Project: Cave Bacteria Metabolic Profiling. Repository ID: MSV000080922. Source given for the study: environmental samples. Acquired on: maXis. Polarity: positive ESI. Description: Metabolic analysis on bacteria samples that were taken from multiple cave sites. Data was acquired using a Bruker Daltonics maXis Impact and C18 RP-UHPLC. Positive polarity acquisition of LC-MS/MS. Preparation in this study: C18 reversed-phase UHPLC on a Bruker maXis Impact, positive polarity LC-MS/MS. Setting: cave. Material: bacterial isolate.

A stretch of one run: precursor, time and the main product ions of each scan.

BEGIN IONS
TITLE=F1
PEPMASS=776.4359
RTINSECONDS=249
197.1310 19
230.1167 23
245.1174 100
246.1205 13
296.2012 13
331.1651 13
583.3337 27
584.3370 11
707.4141 11
725.4280 18
END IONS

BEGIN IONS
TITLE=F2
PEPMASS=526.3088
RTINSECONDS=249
144.0828 32
171.0938 100
181.0983 39
215.1427 68
227.1588 81
229.1594 28
284.1805 28
395.2341 56
413.2248 41
526.3050 29
END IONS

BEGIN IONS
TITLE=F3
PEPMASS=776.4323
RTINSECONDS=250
197.1307 15
230.1163 19
245.1160 100
246.1196 11
296.1992 13
331.1644 12
455.2703 13
583.3287 23
584.3327 12
725.4272 15
END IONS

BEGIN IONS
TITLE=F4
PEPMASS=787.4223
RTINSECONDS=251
119.0825 26
213.1239 38
227.1069 22
230.1161 92
244.1317 22
245.1154 100
246.1176 25
331.1632 49
473.2766 58
474.2795 29
END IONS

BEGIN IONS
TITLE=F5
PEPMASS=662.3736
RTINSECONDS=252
244.1292 15
245.1137 100
246.1157 13
296.1972 14
298.1782 20
342.1809 14
397.2450 19
455.2666 14
496.3114 19
583.3243 18
END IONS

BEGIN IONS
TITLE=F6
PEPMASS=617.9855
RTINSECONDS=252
110.0706 43
120.0810 38
229.1532 56
235.1192 38
244.1293 84
341.1809 84
342.1800 44
363.1758 40
540.0042 100
558.0142 36
END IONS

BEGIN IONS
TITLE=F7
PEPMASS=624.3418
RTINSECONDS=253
169.1331 6
197.1273 9
212.1037 11
229.1539 36
281.1500 9
309.1438 7
475.9921 5
477.9897 5
540.0062 13
622.0297 100
END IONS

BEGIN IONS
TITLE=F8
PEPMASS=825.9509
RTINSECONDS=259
197.1266 23
199.1057 22
227.1008 39
229.1158 23
230.1121 28
296.1947 27
344.1782 100
583.3179 52
707.4026 24
725.4116 43
END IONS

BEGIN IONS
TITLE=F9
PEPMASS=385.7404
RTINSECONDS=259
98.0579 29
110.0696 25
120.0803 80
136.0749 22
171.1469 58
197.1256 32
199.1420 100
205.1299 23
296.2001 26
298.2093 23
END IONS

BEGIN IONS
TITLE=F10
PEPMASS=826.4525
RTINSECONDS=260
197.1262 37
199.1073 46
227.1003 61
229.1174 27
230.1123 40
296.1933 48
344.1779 100
345.1812 26
583.3179 57
725.4145 54
END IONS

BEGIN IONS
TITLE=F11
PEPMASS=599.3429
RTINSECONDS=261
120.0790 32
169.1321 43
197.1278 59
217.1321 43
230.1119 66
245.1263 32
296.1949 51
376.2197 56
473.2716 100
474.2740 32
END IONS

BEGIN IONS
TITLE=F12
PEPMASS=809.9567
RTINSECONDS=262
195.1096 8
197.1274 5
200.1387 8
263.1370 44
264.1400 8
360.1884 100
361.1921 19
362.1925 5
459.2531 5
638.3474 7
END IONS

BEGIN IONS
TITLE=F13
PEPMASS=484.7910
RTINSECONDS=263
120.0804 29
169.1331 34
171.1113 36
197.1283 40
199.1055 55
296.1937 33
298.1738 100
299.1762 23
397.2415 97
398.2456 24
END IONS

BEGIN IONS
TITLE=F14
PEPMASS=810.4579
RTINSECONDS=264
195.1120 6
197.1249 5
200.1364 10
263.1365 59
264.1410 7
360.1891 100
361.1912 21
409.2393 6
537.2944 6
638.3463 7
END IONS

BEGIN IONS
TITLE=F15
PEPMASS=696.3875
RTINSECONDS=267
120.0801 13
200.1393 48
217.1326 13
245.1126 100
342.1776 24
355.1596 13
427.2655 12
455.2615 15
583.3198 32
638.3455 20
END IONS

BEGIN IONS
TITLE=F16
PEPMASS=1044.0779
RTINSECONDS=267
245.1116 100
246.1155 11
373.1697 6
455.2620 7
583.3201 21
584.3201 10
638.3459 6
827.4246 26
828.4254 14
1032.6013 6
END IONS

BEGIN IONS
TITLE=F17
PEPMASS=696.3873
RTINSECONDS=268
120.0809 14
183.1111 13
200.1381 42
245.1124 100
246.1160 15
342.1798 30
583.3182 31
584.3267 13
620.3408 14
638.3458 13
END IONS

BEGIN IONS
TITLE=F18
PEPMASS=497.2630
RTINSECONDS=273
146.0603 100
147.0634 11
220.0836 22
END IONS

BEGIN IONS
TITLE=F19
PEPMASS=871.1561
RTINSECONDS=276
199.1074 19
227.1014 32
340.1595 21
344.1808 100
345.1823 17
453.2435 22
455.2614 15
473.2751 21
583.3214 42
653.3601 19
END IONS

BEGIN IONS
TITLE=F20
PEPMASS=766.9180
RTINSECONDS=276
169.1322 69
227.1018 57
310.1409 40
342.1796 37
344.1805 100
381.2114 53
409.2078 90
455.2655 41
508.2759 89
583.3239 54
END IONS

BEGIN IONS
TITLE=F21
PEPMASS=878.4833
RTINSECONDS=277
200.1383 54
228.1351 20
453.2460 22
473.2729 95
474.2779 37
495.2547 22
763.9269 100
764.4304 79
764.9284 48
765.4351 21
END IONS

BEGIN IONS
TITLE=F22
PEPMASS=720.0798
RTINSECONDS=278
120.0799 23
173.1275 23
197.1288 30
279.1703 21
340.1608 29
376.2213 29
395.2645 21
453.2415 25
473.2733 100
474.2766 37
END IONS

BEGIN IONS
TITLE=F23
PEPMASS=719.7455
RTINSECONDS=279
169.1342 22
173.1290 20
197.1269 25
226.1182 20
245.1297 23
296.1968 28
340.1598 43
376.2201 22
473.2746 100
474.2779 34
END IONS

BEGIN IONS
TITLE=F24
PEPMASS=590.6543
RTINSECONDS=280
141.1010 29
155.1171 26
183.1117 20
183.1484 30
200.1393 100
211.1447 20
226.1258 20
229.1530 20
281.1078 21
352.1722 21
END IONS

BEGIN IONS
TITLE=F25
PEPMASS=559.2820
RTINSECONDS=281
120.0794 65
136.0765 44
407.1857 51
420.1972 42
429.7078 46
441.2100 50
457.7201 49
502.7407 65
503.2426 66
559.2861 100
END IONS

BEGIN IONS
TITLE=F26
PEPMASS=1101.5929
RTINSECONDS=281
344.1828 11
365.2150 7
409.1991 8
473.2776 17
537.3013 8
892.7170 8
914.1600 8
926.4905 8
992.0501 8
1101.5901 100
END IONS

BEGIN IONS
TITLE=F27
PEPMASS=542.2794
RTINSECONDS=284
116.0715 43
136.0769 74
183.1488 70
213.0860 100
217.1352 51
229.1558 56
233.1348 44
245.1285 45
284.1588 46
312.1563 52
END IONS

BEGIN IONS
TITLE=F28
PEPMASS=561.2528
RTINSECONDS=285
394.1967 39
394.6962 31
421.1680 42
430.6869 31
441.2144 44
475.7191 47
499.2337 35
525.2659 87
525.7584 60
561.2501 100
END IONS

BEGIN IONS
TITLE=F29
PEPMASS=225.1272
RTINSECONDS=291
79.0513 49
103.0513 51
105.0685 100
140.0378 50
141.0224 45
143.0646 47
158.0279 39
158.0474 61
176.0602 50
194.0692 58
END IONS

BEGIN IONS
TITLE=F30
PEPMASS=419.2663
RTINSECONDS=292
214.1204 58
215.1235 11
228.1353 100
229.1372 11
END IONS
